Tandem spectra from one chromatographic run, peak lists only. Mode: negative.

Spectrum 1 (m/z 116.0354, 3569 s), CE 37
peaks = {
    63.1225: 52.47,
    72.1366: 60.75,
    72.1399: 68.07,
    72.1636: 44.04,
    78.5183: 51.44,
    89.0147: 100.00,
    98.2620: 48.61,
    106.0811: 50.14,
    110.1754: 46.59
}

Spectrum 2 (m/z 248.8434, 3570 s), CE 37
peaks = {
    71.8778: 5.30,
    98.9490: 100.00,
    126.9053: 8.36,
    248.8439: 19.43
}

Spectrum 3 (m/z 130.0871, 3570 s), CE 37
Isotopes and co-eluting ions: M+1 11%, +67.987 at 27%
peaks = {
    51.5890: 100.00,
    55.3063: 93.74,
    105.7328: 92.84
}

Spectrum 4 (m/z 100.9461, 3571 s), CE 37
peaks = {
    84.9514: 3.69,
    100.9463: 100.00
}

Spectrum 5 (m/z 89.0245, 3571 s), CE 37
peaks = {
    53.2311: 37.01,
    67.0237: 38.50,
    67.2810: 41.41,
    70.9488: 39.01,
    72.4251: 100.00,
    75.6048: 37.50,
    89.0245: 60.25
}

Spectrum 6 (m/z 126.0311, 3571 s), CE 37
peaks = {
    52.1370: 82.52,
    105.7528: 91.65,
    107.3927: 100.00
}

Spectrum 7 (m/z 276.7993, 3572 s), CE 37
peaks = {
    126.9051: 100.00,
    276.7996: 85.74
}

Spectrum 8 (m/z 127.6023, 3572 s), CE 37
peaks = {
    56.7985: 100.00,
    70.9292: 86.08,
    82.4351: 87.25,
    111.5376: 92.50
}

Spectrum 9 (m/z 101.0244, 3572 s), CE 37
peaks = {
    84.9513: 100.00
}

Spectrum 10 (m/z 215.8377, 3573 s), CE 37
peaks = {
    53.0164: 2.05,
    126.9051: 47.44,
    144.0069: 2.30,
    215.8380: 100.00
}

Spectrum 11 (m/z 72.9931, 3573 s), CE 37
peaks = {
    50.1245: 26.20,
    72.9931: 100.00
}

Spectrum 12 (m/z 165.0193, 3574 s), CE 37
peaks = {
    69.2417: 20.25,
    102.5570: 18.65,
    116.8009: 16.97,
    121.0296: 100.00,
    141.8801: 18.27,
    151.4380: 17.64
}

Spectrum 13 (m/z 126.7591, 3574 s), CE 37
peaks = {
    126.9052: 100.00
}

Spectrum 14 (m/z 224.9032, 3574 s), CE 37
peaks = {
    107.8684: 2.29,
    126.9051: 100.00,
    160.1738: 2.35
}

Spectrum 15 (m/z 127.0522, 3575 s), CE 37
peaks = {
    126.9051: 100.00
}

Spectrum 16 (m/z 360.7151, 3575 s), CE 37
peaks = {
    85.0667: 13.49,
    115.9193: 12.72,
    126.9053: 94.24,
    191.0346: 14.25,
    221.1226: 12.21,
    360.7170: 100.00
}

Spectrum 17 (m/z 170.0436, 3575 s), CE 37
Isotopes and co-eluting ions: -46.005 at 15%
peaks = {
    80.0543: 12.08,
    93.1408: 10.90,
    102.0563: 100.00,
    126.9790: 11.66,
    153.3762: 13.95
}

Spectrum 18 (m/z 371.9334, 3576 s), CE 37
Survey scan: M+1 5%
peaks = {
    126.9052: 100.00
}

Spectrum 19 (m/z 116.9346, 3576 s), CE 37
peaks = {
    73.0296: 51.90,
    97.3846: 9.29,
    111.4334: 9.30,
    116.9350: 100.00
}

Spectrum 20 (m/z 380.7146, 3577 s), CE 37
peaks = {
    126.9051: 100.00,
    380.7150: 13.04
}

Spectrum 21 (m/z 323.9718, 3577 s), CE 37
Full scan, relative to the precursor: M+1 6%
peaks = {
    126.9051: 100.00,
    165.8903: 3.59,
    251.9506: 8.71,
    284.9499: 2.53
}

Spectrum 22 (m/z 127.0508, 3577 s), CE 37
peaks = {
    126.9051: 100.00
}

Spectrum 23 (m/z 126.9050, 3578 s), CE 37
peaks = {
    126.9050: 100.00
}

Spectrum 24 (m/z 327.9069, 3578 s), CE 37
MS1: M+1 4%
peaks = {
    126.9052: 100.00
}

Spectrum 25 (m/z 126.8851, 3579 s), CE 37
peaks = {
    126.9052: 100.00,
    127.0491: 0.91
}

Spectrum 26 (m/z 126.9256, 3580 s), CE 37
peaks = {
    126.9051: 100.00,
    127.0494: 0.91
}

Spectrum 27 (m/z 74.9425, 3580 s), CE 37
peaks = {
    72.9932: 100.00
}

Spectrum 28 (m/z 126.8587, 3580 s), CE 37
peaks = {
    126.9052: 100.00,
    127.0511: 0.70
}

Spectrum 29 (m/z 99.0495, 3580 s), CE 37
peaks = {
    82.9542: 100.00,
    99.0498: 11.51
}

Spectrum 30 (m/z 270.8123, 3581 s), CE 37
peaks = {
    126.9052: 100.00
}

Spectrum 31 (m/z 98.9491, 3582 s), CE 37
peaks = {
    82.9543: 4.93,
    98.9492: 100.00
}

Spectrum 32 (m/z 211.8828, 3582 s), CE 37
peaks = {
    54.3051: 4.43,
    59.6733: 3.51,
    68.3495: 3.55,
    94.2747: 3.79,
    120.6798: 4.54,
    124.2078: 4.11,
    126.9051: 100.00,
    130.9857: 4.21,
    168.7710: 3.99,
    180.5457: 3.87,
    211.8836: 5.21
}

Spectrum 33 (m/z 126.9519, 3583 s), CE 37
peaks = {
    126.9051: 100.00
}

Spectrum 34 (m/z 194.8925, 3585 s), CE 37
peaks = {
    71.7419: 4.51,
    126.9051: 100.00,
    194.8923: 4.51
}

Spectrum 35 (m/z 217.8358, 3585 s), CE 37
peaks = {
    50.8399: 4.98,
    54.5160: 4.33,
    57.2103: 3.74,
    57.5062: 4.29,
    69.5402: 3.91,
    74.5863: 4.19,
    78.7956: 3.93,
    97.5269: 5.28,
    126.9047: 42.53,
    143.2195: 4.20,
    189.3377: 4.16,
    199.5886: 4.22,
    206.8316: 3.96,
    217.8358: 100.00
}

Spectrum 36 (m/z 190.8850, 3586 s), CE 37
peaks = {
    71.6385: 17.96,
    97.3850: 18.32,
    98.1838: 4.65,
    174.8900: 29.00,
    190.8848: 100.00
}

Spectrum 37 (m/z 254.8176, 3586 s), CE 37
peaks = {
    70.0094: 3.71,
    93.1154: 3.41,
    126.9052: 100.00,
    254.8169: 8.25
}

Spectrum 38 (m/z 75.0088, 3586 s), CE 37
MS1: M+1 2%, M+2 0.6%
peaks = {
    72.9931: 6.69,
    75.0088: 100.00
}

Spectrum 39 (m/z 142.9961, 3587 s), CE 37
peaks = {
    75.0087: 100.00,
    76.2656: 44.78,
    80.6021: 50.73,
    90.4460: 43.29,
    92.3573: 45.90,
    95.0343: 53.61
}

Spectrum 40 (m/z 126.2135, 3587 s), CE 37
peaks = {
    65.9516: 41.63,
    110.0253: 44.26,
    116.7768: 49.49,
    126.2174: 100.00
}

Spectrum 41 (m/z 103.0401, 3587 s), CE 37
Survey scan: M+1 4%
peaks = {
    59.0137: 100.00,
    65.9360: 4.68,
    103.0406: 5.87
}

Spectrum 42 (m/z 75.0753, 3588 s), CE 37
peaks = {
    72.9931: 100.00
}

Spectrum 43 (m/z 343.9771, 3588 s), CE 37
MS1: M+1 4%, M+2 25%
peaks = {
    52.2320: 6.30,
    55.0999: 6.72,
    64.4705: 6.02,
    75.5898: 5.96,
    80.0998: 5.90,
    83.5607: 6.50,
    98.9490: 100.00,
    120.4961: 6.45,
    140.6083: 7.39,
    184.6662: 5.76,
    197.7348: 7.04,
    212.4411: 6.64
}

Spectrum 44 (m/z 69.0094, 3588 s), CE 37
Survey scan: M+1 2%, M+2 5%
peaks = {
    62.5435: 20.72,
    69.0093: 100.00
}

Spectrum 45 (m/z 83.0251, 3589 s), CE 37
peaks = {
    50.1483: 5.76,
    57.0338: 6.32,
    58.6461: 5.91,
    60.1200: 6.17,
    71.1352: 8.21,
    71.1386: 39.26,
    83.0253: 100.00
}

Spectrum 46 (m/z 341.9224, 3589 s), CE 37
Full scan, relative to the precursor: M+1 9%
peaks = {
    77.6190: 2.17,
    86.5641: 2.06,
    114.9119: 2.11,
    126.9051: 100.00,
    215.8925: 2.06,
    271.6718: 2.16
}

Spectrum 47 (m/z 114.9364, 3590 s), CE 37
peaks = {
    71.2575: 15.23,
    74.0709: 3.54,
    80.3143: 3.96,
    94.0539: 3.77,
    107.2812: 3.98,
    114.9363: 100.00
}

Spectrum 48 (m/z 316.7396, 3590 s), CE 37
peaks = {
    61.0942: 3.19,
    62.6346: 3.02,
    71.6693: 6.01,
    119.8751: 2.88,
    126.9053: 25.02,
    316.7398: 100.00
}

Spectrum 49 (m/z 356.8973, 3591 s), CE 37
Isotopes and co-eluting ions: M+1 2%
peaks = {
    71.1734: 2.33,
    72.3889: 2.36,
    72.3928: 3.36,
    92.2830: 2.18,
    126.9052: 100.00,
    171.6107: 2.69
}

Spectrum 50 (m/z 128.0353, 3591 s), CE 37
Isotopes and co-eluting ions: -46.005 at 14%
peaks = {
    72.6313: 41.67,
    78.9245: 20.45,
    79.4814: 20.12,
    119.2084: 26.76,
    128.0354: 100.00
}

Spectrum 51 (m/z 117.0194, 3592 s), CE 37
peaks = {
    73.0297: 100.00,
    117.0202: 74.58
}

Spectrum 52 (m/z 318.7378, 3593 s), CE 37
peaks = {
    67.9184: 4.55,
    126.9049: 7.45,
    198.2022: 4.88,
    240.0951: 4.36,
    318.7383: 100.00
}

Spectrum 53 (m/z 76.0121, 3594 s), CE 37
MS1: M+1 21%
peaks = {
    72.7213: 22.29,
    76.0122: 100.00
}

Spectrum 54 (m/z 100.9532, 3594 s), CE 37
peaks = {
    84.9512: 100.00
}

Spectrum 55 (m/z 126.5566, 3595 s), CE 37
peaks = {
    126.9052: 100.00,
    127.0488: 0.60
}

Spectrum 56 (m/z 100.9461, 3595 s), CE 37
peaks = {
    71.8764: 0.56,
    84.9512: 4.52,
    100.9461: 100.00
}

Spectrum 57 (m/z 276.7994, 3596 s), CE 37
peaks = {
    126.9052: 100.00,
    276.7997: 77.20
}

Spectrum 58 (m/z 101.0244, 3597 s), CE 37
peaks = {
    84.9513: 100.00
}

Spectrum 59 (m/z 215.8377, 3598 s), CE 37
peaks = {
    53.3558: 2.30,
    69.4258: 2.35,
    70.7163: 14.01,
    70.7206: 5.11,
    71.6587: 2.20,
    107.7146: 2.54,
    126.9052: 65.38,
    188.4370: 2.47,
    189.6914: 2.13,
    213.2021: 2.13,
    215.8379: 100.00
}

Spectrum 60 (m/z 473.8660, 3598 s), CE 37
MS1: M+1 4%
peaks = {
    64.9444: 2.88,
    126.9052: 59.18,
    148.8901: 2.93,
    191.0292: 2.65,
    251.9517: 4.30,
    276.7994: 100.00
}

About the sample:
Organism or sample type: Mus musculus
Acquired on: Thermo Q Exactive Plus Orbitrap
Material: primary hepatocytes
Genotype: wild type
Treatment: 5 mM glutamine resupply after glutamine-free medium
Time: 60 min after glutamine
Run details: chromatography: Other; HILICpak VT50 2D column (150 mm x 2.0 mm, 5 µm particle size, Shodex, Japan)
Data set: GLS2KO vs WT mouse hepatocytes
Accession: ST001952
